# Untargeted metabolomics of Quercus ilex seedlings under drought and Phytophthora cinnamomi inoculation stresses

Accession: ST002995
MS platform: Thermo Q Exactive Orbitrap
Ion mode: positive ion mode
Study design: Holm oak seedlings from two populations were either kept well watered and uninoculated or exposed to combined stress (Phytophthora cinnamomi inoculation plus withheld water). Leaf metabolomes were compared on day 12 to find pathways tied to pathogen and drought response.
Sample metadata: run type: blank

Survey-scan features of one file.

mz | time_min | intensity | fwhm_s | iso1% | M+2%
98.9840 | 13.27 | 7.0e7 | 1 | - | -
112.9996 | 13.27 | 2.8e6 | 14 | - | -
139.0543 | 13.31 | 1.3e7 | 7 | 3 | -
153.0335 | 13.31 | 4.0e6 | 11 | - | -
98.9840 | 13.31 | 8.5e7 | 3 | - | -
149.0024 | 13.31 | 4.9e6 | 22 | 4 | -
120.9659 | 13.31 | 3.8e6 | 20 | - | -
185.0417 | 13.31 | 2.6e6 | 7 | - | -
216.9556 | 13.32 | 2.3e6 | 10 | - | -
151.0050 | 13.34 | 1.9e7 | 10 | 4 | -
125.0387 | 13.34 | 1.4e7 | 15 | - | -
131.0102 | 13.34 | 1.2e7 | 13 | - | -
98.9840 | 13.35 | 9.0e7 | 4 | - | -
149.9972 | 13.35 | 5.7e6 | 13 | 3 | 8
118.9788 | 13.36 | 3.6e7 | 13 | 2 | -
182.0232 | 13.36 | 6.8e6 | 10 | - | -
247.9739 | 13.36 | 5.3e6 | 11 | - | -
238.9791 | 13.37 | 3.8e6 | 16 | - | -
119.9866 | 13.37 | 3.5e6 | 15 | - | -
172.0323 | 13.37 | 3.1e6 | 16 | 8 | 40
175.0253 | 13.37 | 2.2e6 | 16 | - | -
196.0028 | 13.39 | 3.1e7 | 15 | 4 | -
171.0331 | 13.39 | 3.4e6 | 16 | - | -
173.0286 | 13.39 | 3.1e7 | 16 | - | -
136.9894 | 13.40 | 8.7e6 | 16 | 3 | -
174.0284 | 13.40 | 2.2e6 | 16 | 14 | -
168.0076 | 13.40 | 2.4e6 | 18 | - | -
215.9479 | 13.41 | 1.4e7 | 18 | 1 | -
313.9245 | 13.41 | 2.3e6 | 13 | - | -
261.9532 | 13.43 | 3.3e6 | 22 | - | -
281.8984 | 13.43 | 3.0e6 | 31 | - | -
84.9595 | 13.44 | 4.9e6 | 11 | - | -
163.9764 | 13.44 | 7.1e7 | 16 | 3 | -
127.9791 | 13.45 | 4.3e6 | 25 | - | -
161.9811 | 13.46 | 4.7e6 | 32 | - | -
129.0544 | 13.51 | 2.8e6 | 38 | - | -
150.9686 | 13.52 | 2.1e6 | 39 | - | -
98.9840 | 13.56 | 7.2e7 | 5 | - | -
122.9737 | 13.56 | 2.1e6 | 30 | - | -
104.9632 | 13.56 | 8.7e6 | 29 | - | -
145.0493 | 13.62 | 7.0e6 | 50 | - | -
98.9841 | 13.67 | 6.3e7 | 2 | - | -
163.9764 | 13.69 | 5.2e7 | 5 | - | -
98.9840 | 13.72 | 6.9e7 | 6 | - | -
163.9764 | 13.79 | 4.2e7 | 7 | - | -
98.9840 | 13.92 | 6.3e7 | 5 | - | -
129.0544 | 13.97 | 2.3e6 | 5 | - | -
163.9764 | 13.98 | 3.4e7 | 3 | - | -
172.9768 | 13.98 | 1.5e7 | 41 | - | -
98.9840 | 14.02 | 6.0e7 | 3 | - | -
163.9763 | 14.02 | 3.2e7 | 2 | - | -
163.9764 | 14.18 | 2.8e7 | 2 | - | -
129.0544 | 14.18 | 2.2e6 | 6 | - | -
98.9840 | 14.22 | 5.7e7 | 7 | - | -
116.9857 | 14.25 | 2.0e6 | 6 | - | -
98.9840 | 14.30 | 5.1e7 | 1 | - | -
129.0544 | 14.31 | 2.1e6 | 2 | - | -
98.9840 | 14.36 | 5.1e7 | 6 | - | -
129.0544 | 14.40 | 2.0e6 | 2 | - | -
129.0543 | 14.44 | 2.1e6 | 1 | - | -
116.9857 | 14.44 | 2.0e6 | 2 | - | -
98.9840 | 14.49 | 4.4e7 | 1 | - | -
116.9857 | 14.54 | 2.0e6 | 4 | - | -
129.0544 | 14.55 | 2.1e6 | 2 | - | -
116.9857 | 14.70 | 2.2e6 | 21 | - | -
98.9841 | 14.74 | 4.3e7 | 2 | - | -
129.0544 | 14.92 | 2.1e6 | 13 | - | -
98.9840 | 14.96 | 4.2e7 | 8 | - | -
